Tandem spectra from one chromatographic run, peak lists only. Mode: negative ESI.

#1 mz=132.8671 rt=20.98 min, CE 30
M/Z | norm. int.
132.8670 | 999
105.1866 | 31
86.1624 | 32
85.8761 | 32
61.8360 | 31
55.0777 | 31

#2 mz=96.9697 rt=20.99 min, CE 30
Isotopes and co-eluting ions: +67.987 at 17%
M/Z | norm. int.
96.9695 | 120
78.9590 | 999

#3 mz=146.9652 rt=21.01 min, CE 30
M/Z | norm. int.
102.9484 | 137
87.9254 | 78
61.9882 | 999

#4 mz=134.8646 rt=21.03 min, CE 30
M/Z | norm. int.
134.8648 | 999
123.3256 | 32
63.5791 | 29
62.6457 | 26
58.6939 | 28
58.6622 | 29
56.8388 | 29
54.5791 | 28
52.1613 | 28

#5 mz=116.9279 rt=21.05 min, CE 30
M/Z | norm. int.
116.9277 | 999
112.7110 | 37
99.9260 | 224
88.7338 | 36
87.7289 | 33
87.1513 | 35
62.2661 | 36
56.5046 | 35

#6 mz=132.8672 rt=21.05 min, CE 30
M/Z | norm. int.
132.8671 | 999
115.4812 | 33
81.2017 | 30
79.6788 | 32
66.1657 | 38
64.5438 | 32
51.7541 | 39

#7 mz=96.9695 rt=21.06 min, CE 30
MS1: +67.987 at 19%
M/Z | norm. int.
96.9697 | 91
78.9591 | 999

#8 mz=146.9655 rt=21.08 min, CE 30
M/Z | norm. int.
102.9486 | 114
90.1083 | 65
90.0758 | 67
78.0679 | 72
68.9958 | 84
68.1015 | 64
61.9882 | 999

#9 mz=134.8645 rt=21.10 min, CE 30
M/Z | norm. int.
134.8646 | 999
86.8777 | 29
72.9478 | 36
52.9701 | 31

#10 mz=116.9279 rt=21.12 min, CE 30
M/Z | norm. int.
116.9279 | 999
99.9260 | 275
91.1086 | 46

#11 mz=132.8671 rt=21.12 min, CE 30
M/Z | norm. int.
132.8669 | 999
92.8636 | 33
84.4116 | 35
72.4159 | 34
57.3232 | 36

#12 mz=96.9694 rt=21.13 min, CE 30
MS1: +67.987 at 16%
M/Z | norm. int.
96.9696 | 118
78.9591 | 999

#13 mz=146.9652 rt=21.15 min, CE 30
M/Z | norm. int.
106.9945 | 68
102.9485 | 152
68.9962 | 72
61.9882 | 999

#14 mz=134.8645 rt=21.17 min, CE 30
M/Z | norm. int.
134.8647 | 999
97.1889 | 34
87.5065 | 30
65.2415 | 32
64.5968 | 30
52.3374 | 29
50.3785 | 31

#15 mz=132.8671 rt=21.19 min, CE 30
M/Z | norm. int.
132.8671 | 999
124.1708 | 35
54.1415 | 26

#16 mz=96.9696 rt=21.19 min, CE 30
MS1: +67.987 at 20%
M/Z | norm. int.
96.9694 | 113
78.9589 | 999

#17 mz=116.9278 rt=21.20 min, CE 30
M/Z | norm. int.
116.9279 | 999
99.9261 | 177
92.9684 | 34
55.0279 | 35

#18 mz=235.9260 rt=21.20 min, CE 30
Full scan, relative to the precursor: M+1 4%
M/Z | norm. int.
176.9572 | 544
103.9200 | 999
98.3350 | 516
92.7409 | 494
58.0016 | 480
57.2026 | 448

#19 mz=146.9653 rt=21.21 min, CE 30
M/Z | norm. int.
143.9792 | 96
102.9489 | 148
68.9960 | 86
61.9882 | 999

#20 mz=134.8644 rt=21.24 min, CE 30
M/Z | norm. int.
134.8647 | 999
94.5506 | 31
71.4149 | 31
69.7954 | 30
65.2319 | 32
63.6588 | 29
54.7197 | 30
50.8566 | 31

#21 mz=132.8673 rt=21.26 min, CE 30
M/Z | norm. int.
132.8672 | 999
112.3085 | 33
50.7187 | 29

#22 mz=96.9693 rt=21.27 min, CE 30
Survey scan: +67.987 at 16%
M/Z | norm. int.
96.9695 | 98
78.9590 | 999

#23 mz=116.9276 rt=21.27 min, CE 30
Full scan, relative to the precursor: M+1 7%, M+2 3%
M/Z | norm. int.
116.9277 | 999
99.9262 | 229
90.0101 | 47
71.6440 | 36
70.8525 | 36
55.1204 | 34

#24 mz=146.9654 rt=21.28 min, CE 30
M/Z | norm. int.
102.9484 | 129
61.9882 | 999
58.9586 | 68
56.9533 | 67
50.0722 | 78

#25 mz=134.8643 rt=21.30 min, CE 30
M/Z | norm. int.
134.8649 | 999
116.0187 | 30
61.9316 | 24
58.8999 | 30

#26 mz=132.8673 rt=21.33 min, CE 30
M/Z | norm. int.
132.8672 | 999
100.0427 | 31
93.2185 | 38
67.6014 | 38

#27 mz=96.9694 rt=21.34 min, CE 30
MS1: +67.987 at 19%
M/Z | norm. int.
96.9696 | 105
78.9591 | 999

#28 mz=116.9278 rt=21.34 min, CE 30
M/Z | norm. int.
116.9278 | 999
104.1567 | 43
99.9257 | 274

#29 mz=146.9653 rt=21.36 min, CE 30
M/Z | norm. int.
102.9486 | 165
70.4291 | 61
61.9883 | 999
52.7664 | 58
51.3660 | 55
50.2423 | 54

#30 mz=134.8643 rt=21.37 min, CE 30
M/Z | norm. int.
134.8645 | 999
129.1226 | 36
101.7157 | 33
99.7126 | 36
73.7258 | 33
70.6293 | 33
65.9984 | 30

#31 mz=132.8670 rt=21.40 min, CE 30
M/Z | norm. int.
132.8672 | 999
106.2972 | 33
91.4950 | 33
88.7102 | 32

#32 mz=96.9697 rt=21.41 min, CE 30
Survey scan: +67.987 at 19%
M/Z | norm. int.
96.9694 | 99
78.9589 | 999

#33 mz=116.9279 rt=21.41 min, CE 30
M/Z | norm. int.
116.9278 | 999
99.9257 | 278
63.7247 | 39
57.7668 | 44

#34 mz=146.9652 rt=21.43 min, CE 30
M/Z | norm. int.
140.8730 | 59
102.9485 | 148
61.9881 | 999
58.9585 | 73

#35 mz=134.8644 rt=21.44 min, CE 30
M/Z | norm. int.
134.8649 | 999
65.9714 | 29
63.4706 | 27
51.6655 | 37

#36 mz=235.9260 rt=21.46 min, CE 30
M/Z | norm. int.
215.7723 | 567
185.1547 | 603
131.8368 | 538
126.0839 | 640
118.0606 | 606
103.9199 | 999
87.9252 | 612

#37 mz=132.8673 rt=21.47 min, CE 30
M/Z | norm. int.
132.8672 | 999
101.1904 | 36
100.8955 | 28
89.3526 | 30
80.1799 | 27
79.2970 | 28
73.7401 | 28
62.8722 | 30

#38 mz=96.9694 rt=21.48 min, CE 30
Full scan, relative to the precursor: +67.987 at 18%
M/Z | norm. int.
96.9693 | 105
78.9589 | 999

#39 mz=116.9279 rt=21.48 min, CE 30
M/Z | norm. int.
116.9280 | 999
99.9260 | 227
82.0051 | 39
75.7462 | 43
68.7251 | 40
67.7631 | 41
66.7797 | 40

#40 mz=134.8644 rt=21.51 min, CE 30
M/Z | norm. int.
134.8646 | 999
131.0260 | 31
88.0936 | 31
65.9551 | 29

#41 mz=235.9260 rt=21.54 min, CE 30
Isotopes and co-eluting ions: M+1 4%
M/Z | norm. int.
108.3864 | 483
103.9201 | 999
93.5983 | 446
87.5025 | 456
70.2295 | 440
56.3812 | 466
52.4058 | 423

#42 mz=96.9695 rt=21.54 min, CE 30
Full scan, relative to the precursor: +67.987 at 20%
M/Z | norm. int.
96.9696 | 98
78.9592 | 999

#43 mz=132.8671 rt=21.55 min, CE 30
M/Z | norm. int.
132.8671 | 999
90.3603 | 29
71.2952 | 32
68.7756 | 30
58.1469 | 30

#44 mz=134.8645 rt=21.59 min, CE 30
M/Z | norm. int.
134.8647 | 999
118.3661 | 33
66.9851 | 25
63.7438 | 32
61.0428 | 32

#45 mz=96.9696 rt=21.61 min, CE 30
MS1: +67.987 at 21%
M/Z | norm. int.
96.9697 | 95
78.9592 | 999

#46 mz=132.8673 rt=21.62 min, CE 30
M/Z | norm. int.
132.8670 | 999
93.0215 | 33
52.0912 | 53

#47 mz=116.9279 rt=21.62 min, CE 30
M/Z | norm. int.
116.9278 | 999
99.9258 | 220
98.9352 | 46
90.0092 | 56

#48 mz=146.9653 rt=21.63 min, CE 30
M/Z | norm. int.
102.9486 | 107
88.4390 | 79
61.9882 | 999
61.6343 | 63
54.4707 | 57

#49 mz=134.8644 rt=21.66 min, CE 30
M/Z | norm. int.
134.8646 | 999
89.6937 | 34
76.6059 | 32
76.3810 | 30
65.9344 | 29
60.2615 | 30

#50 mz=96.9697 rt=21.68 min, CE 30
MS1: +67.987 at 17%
M/Z | norm. int.
96.9696 | 116
78.9591 | 999

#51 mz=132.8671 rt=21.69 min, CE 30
M/Z | norm. int.
132.8674 | 999
113.1747 | 35

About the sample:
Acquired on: Thermo Q Exactive HF hybrid Orbitrap
Run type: pooled QC
Sample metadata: material: HEK cells; chromatography: HILIC; XBridge BEH Amide (100 x 2.1mm,2.5um)
Dataset: Photoaffinity ligand of Cystic Fibrosis corrector VX-445 identifies SCCPDH as an off-target
Accession: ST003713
